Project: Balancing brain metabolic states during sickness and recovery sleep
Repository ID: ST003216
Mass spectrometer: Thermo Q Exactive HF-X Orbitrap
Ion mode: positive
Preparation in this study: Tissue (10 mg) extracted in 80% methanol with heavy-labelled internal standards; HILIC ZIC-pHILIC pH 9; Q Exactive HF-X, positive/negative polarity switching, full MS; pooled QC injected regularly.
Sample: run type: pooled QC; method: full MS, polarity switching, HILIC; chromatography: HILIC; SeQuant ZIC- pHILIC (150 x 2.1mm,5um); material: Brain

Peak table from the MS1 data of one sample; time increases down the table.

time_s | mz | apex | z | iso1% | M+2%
186 | 202.1756 | 7.5e5 | - | - | -
186 | 240.0712 | 6.1e5 | - | - | -
186 | 212.0900 | 4.5e5 | - | - | -
186 | 209.1283 | 3.7e5 | - | - | -
188 | 220.1117 | 4.0e5 | - | - | -
188 | 324.0911 | 2.8e5 | - | - | -
189 | 184.0968 | 1.1e6 | - | - | -
189 | 242.0995 | 6.1e5 | - | - | -
189 | 657.2341 | 3.4e5 | 1 | 31 | -
191 | 202.1075 | 2.0e6 | 1 | 11 | -
191 | 246.1142 | 3.4e5 | - | - | -
192 | 85.0760 | 2.0e6 | - | - | -
192 | 212.1198 | 3.7e5 | - | - | -
192 | 203.1025 | 2.7e5 | - | - | -
193 | 135.1015 | 2.8e6 | - | - | -
193 | 168.0325 | 6.0e5 | - | - | -
193 | 126.0219 | 4.4e5 | - | - | -
194 | 220.1232 | 3.3e5 | - | - | -
197 | 171.1127 | 3.2e6 | - | - | -
198 | 355.1593 | 1.5e6 | 1 | 17 | -
199 | 337.1488 | 2.2e6 | 1 | 13 | -
199 | 246.1698 | 1.1e6 | 1 | 16 | -
199 | 219.0862 | 7.8e5 | 1 | 26 | -
199 | 372.1859 | 4.2e5 | - | - | -
200 | 123.0552 | 4.3e6 | - | - | -
201 | 98.0712 | 1.4e6 | - | - | -
201 | 85.0760 | 1.4e6 | - | - | -
201 | 212.0700 | 3.6e5 | - | - | -
202 | 113.0345 | 1.4e6 | - | - | -
202 | 171.0764 | 6.2e5 | - | - | -
202 | 212.1009 | 5.2e5 | - | - | -
202 | 193.1335 | 4.9e5 | - | - | -
203 | 112.0869 | 9.8e5 | - | - | -
203 | 110.0712 | 8.1e5 | - | - | -
203 | 122.0713 | 5.9e5 | - | - | -
203 | 212.0900 | 5.6e5 | - | - | -
203 | 97.0760 | 4.1e5 | - | - | -
203 | 136.0869 | 3.7e5 | - | - | -
203 | 137.0822 | 3.4e5 | - | - | -
203 | 99.0440 | 3.0e5 | - | - | -
206 | 150.1124 | 6.1e5 | - | - | -
206 | 212.0890 | 5.0e5 | - | - | -
207 | 212.1193 | 3.6e5 | - | - | -
209 | 172.2059 | 8.0e5 | 1 | 11 | -
210 | 182.1023 | 5.0e5 | - | - | -
211 | 144.0655 | 5.6e5 | - | - | -
217 | 162.0760 | 1.1e6 | 1 | 10 | -
217 | 110.0712 | 5.0e5 | - | - | -
217 | 176.0553 | 4.4e5 | - | - | -
217 | 120.0655 | 2.6e5 | - | - | -
218 | 396.0813 | 3.4e5 | - | - | -
219 | 85.0760 | 2.1e6 | - | - | -
219 | 112.0869 | 6.3e5 | - | - | -
219 | 180.0324 | 5.7e5 | - | - | -
219 | 103.0865 | 5.2e5 | - | - | -
219 | 97.0760 | 3.9e5 | - | - | -
219 | 212.0698 | 3.6e5 | - | - | -
220 | 245.1493 | 5.7e5 | - | - | -
220 | 253.1279 | 3.3e5 | - | - | -
225 | 132.0655 | 8.9e5 | - | - | -
225 | 104.1069 | 8.1e5 | - | - | -
229 | 114.0549 | 7.3e5 | - | - | -
230 | 159.0763 | 3.2e5 | - | - | -
231 | 232.1542 | 5.1e6 | 1 | 12 | -
231 | 85.0760 | 7.4e5 | - | - | -
233 | 241.0581 | 3.5e5 | - | - | -
235 | 269.1012 | 4.0e6 | - | - | -
235 | 268.0662 | 7.7e5 | - | - | -
236 | 139.0501 | 2.0e6 | 1 | 9 | -
236 | 98.0712 | 1.4e6 | - | - | -
236 | 110.0713 | 1.0e6 | - | - | -
236 | 99.0552 | 9.1e5 | - | - | -
236 | 84.0556 | 7.6e5 | - | - | -
236 | 95.0603 | 6.7e5 | - | - | -
236 | 140.0818 | 6.4e5 | - | - | -
236 | 97.0760 | 6.3e5 | - | - | -
236 | 171.1491 | 4.2e5 | - | - | -
236 | 101.0345 | 4.0e5 | - | - | -
236 | 87.0553 | 3.8e5 | - | - | -
236 | 67.2754 | 3.4e5 | - | - | -
236 | 149.0821 | 3.3e5 | - | - | -
236 | 163.0978 | 3.1e5 | - | - | -
236 | 152.0817 | 2.7e5 | - | - | -
237 | 419.1306 | 3.3e5 | - | - | -
238 | 141.0658 | 5.0e6 | 1 | 5 | -
238 | 194.0845 | 4.9e6 | 1 | 9 | 5
238 | 67.0247 | 4.5e6 | - | - | -
238 | 85.0760 | 2.7e6 | - | - | -
238 | 383.3150 | 3.7e5 | - | - | -
238 | 212.1212 | 3.2e5 | - | - | -
239 | 125.0709 | 3.9e6 | - | - | -
239 | 103.0865 | 6.0e5 | - | - | -
239 | 112.0869 | 5.6e5 | - | - | -
239 | 212.0901 | 5.0e5 | - | - | -
239 | 155.1066 | 3.9e5 | - | - | -
239 | 389.0914 | 3.1e5 | - | - | -
239 | 572.4878 | 2.9e5 | - | - | -
240 | 136.0655 | 5.4e5 | - | - | -
240 | 269.3846 | 4.3e5 | - | - | -
240 | 266.8320 | 4.1e5 | - | - | -
240 | 212.0699 | 4.1e5 | - | - | -
242 | 294.1001 | 1.3e6 | - | - | -
243 | 67.0248 | 5.7e6 | - | - | -
243 | 194.0845 | 5.5e6 | - | - | -
243 | 67.0251 | 4.5e6 | - | - | -
243 | 135.1015 | 3.0e6 | - | - | -
243 | 137.0588 | 1.8e6 | 1 | 8 | -
243 | 272.0962 | 1.2e6 | - | - | -
243 | 390.0877 | 1.2e6 | - | - | -
243 | 119.0352 | 9.6e5 | - | - | -
243 | 461.1806 | 6.3e5 | - | - | -
243 | 67.2761 | 5.1e5 | - | - | -
243 | 168.0688 | 3.9e5 | - | - | -
243 | 647.4578 | 3.8e5 | - | - | -
243 | 293.1038 | 3.4e5 | - | - | -
244 | 67.2755 | 6.1e5 | - | - | -
244 | 543.1857 | 6.0e5 | - | - | -
244 | 356.2871 | 2.8e5 | - | - | -
245 | 268.0953 | 4.0e6 | - | - | -
245 | 268.1105 | 3.4e6 | 1 | 13 | 95
245 | 268.1169 | 1.2e6 | - | - | -
245 | 268.1299 | 6.3e5 | - | - | -
245 | 268.0880 | 6.3e5 | - | - | -
245 | 212.0891 | 5.0e5 | - | - | -
245 | 109.1012 | 4.5e5 | - | - | -
246 | 137.0651 | 6.1e6 | 1 | 3 | -
246 | 372.0772 | 1.1e6 | 1 | 19 | -
246 | 214.0990 | 6.1e5 | - | - | -
246 | 332.3307 | 4.1e5 | - | - | -
247 | 268.1383 | 2.6e6 | 1 | 11 | -
247 | 136.0746 | 7.5e5 | - | - | -
247 | 268.0800 | 6.8e5 | - | - | -
247 | 290.0857 | 3.0e5 | - | - | -
248 | 266.8322 | 4.3e5 | - | - | -
248 | 320.2428 | 4.3e5 | - | - | -
248 | 212.1193 | 3.8e5 | - | - | -
248 | 371.0810 | 3.2e5 | - | - | -
249 | 67.0253 | 3.3e6 | - | - | -
249 | 268.0701 | 1.9e6 | 1 | 13 | -
249 | 85.0760 | 1.3e6 | - | - | -
249 | 137.0811 | 1.0e6 | - | - | -
249 | 172.2059 | 7.6e5 | - | - | -
249 | 268.1227 | 7.1e5 | - | - | -
249 | 136.0754 | 6.5e5 | - | - | -
249 | 268.0847 | 6.1e5 | - | - | -
249 | 213.0946 | 3.4e5 | - | - | -
249 | 103.0865 | 2.9e5 | - | - | -
251 | 136.0652 | 5.8e5 | - | - | -
253 | 289.2481 | 3.8e5 | - | - | -
254 | 194.0845 | 4.1e6 | - | - | -
254 | 118.0498 | 3.4e5 | - | - | -
256 | 268.0773 | 3.2e5 | - | - | -
256 | 256.1653 | 2.8e5 | - | - | -
257 | 258.1697 | 1.0e6 | 1 | 12 | -
257 | 127.0753 | 4.0e5 | - | - | -
257 | 111.0804 | 3.1e5 | - | - | -
258 | 125.0709 | 3.9e6 | - | - | -
258 | 171.1127 | 3.7e6 | - | - | -
258 | 118.0862 | 3.4e6 | - | - | -
258 | 101.0597 | 2.5e6 | - | - | -
258 | 85.0760 | 1.2e6 | - | - | -
258 | 98.0712 | 1.0e6 | - | - | -
258 | 99.0552 | 9.8e5 | - | - | -
258 | 276.1800 | 4.7e5 | - | - | -
258 | 212.0896 | 3.5e5 | - | - | -
260 | 115.0631 | 5.1e5 | - | - | -
260 | 331.2221 | 3.4e5 | - | - | -
261 | 317.0992 | 5.7e6 | 1 | 10 | -
261 | 71.0491 | 1.3e6 | - | - | -
261 | 368.1365 | 2.6e5 | - | - | -
262 | 199.0365 | 8.4e5 | - | - | -
262 | 114.0561 | 5.2e5 | - | - | -
262 | 206.1022 | 3.0e5 | - | - | -
263 | 212.0985 | 6.8e5 | - | - | -
264 | 210.1143 | 6.7e5 | - | - | -
264 | 114.0689 | 2.6e5 | - | - | -
264 | 411.1665 | 2.5e5 | - | - | -
265 | 412.1627 | 9.8e5 | 1 | 18 | -
265 | 114.0766 | 3.8e5 | - | - | -
265 | 268.0965 | 3.7e5 | - | - | -
265 | 201.0928 | 3.0e5 | - | - | -
265 | 219.1032 | 3.0e5 | - | - | -
265 | 212.1212 | 2.9e5 | - | - | -
266 | 71.0491 | 5.7e6 | - | - | -
266 | 254.1402 | 3.8e6 | - | - | -
266 | 237.1137 | 2.5e6 | 1 | 7 | -
266 | 258.0808 | 1.3e6 | - | - | -
266 | 85.0760 | 8.0e5 | - | - | -
266 | 253.1439 | 7.8e5 | - | - | -
266 | 340.1769 | 3.5e5 | - | - | -
267 | 125.0709 | 3.8e6 | - | - | -
267 | 101.0708 | 7.5e5 | - | - | -
267 | 236.1173 | 5.7e5 | - | - | -
269 | 171.1127 | 4.5e6 | - | - | -
269 | 137.0764 | 6.7e5 | - | - | -
269 | 259.0957 | 3.8e5 | - | - | -
269 | 167.0912 | 3.5e5 | - | - | -
269 | 527.2658 | 2.8e5 | - | - | -
270 | 115.0865 | 4.1e5 | - | - | -
270 | 161.0920 | 2.6e5 | - | - | -
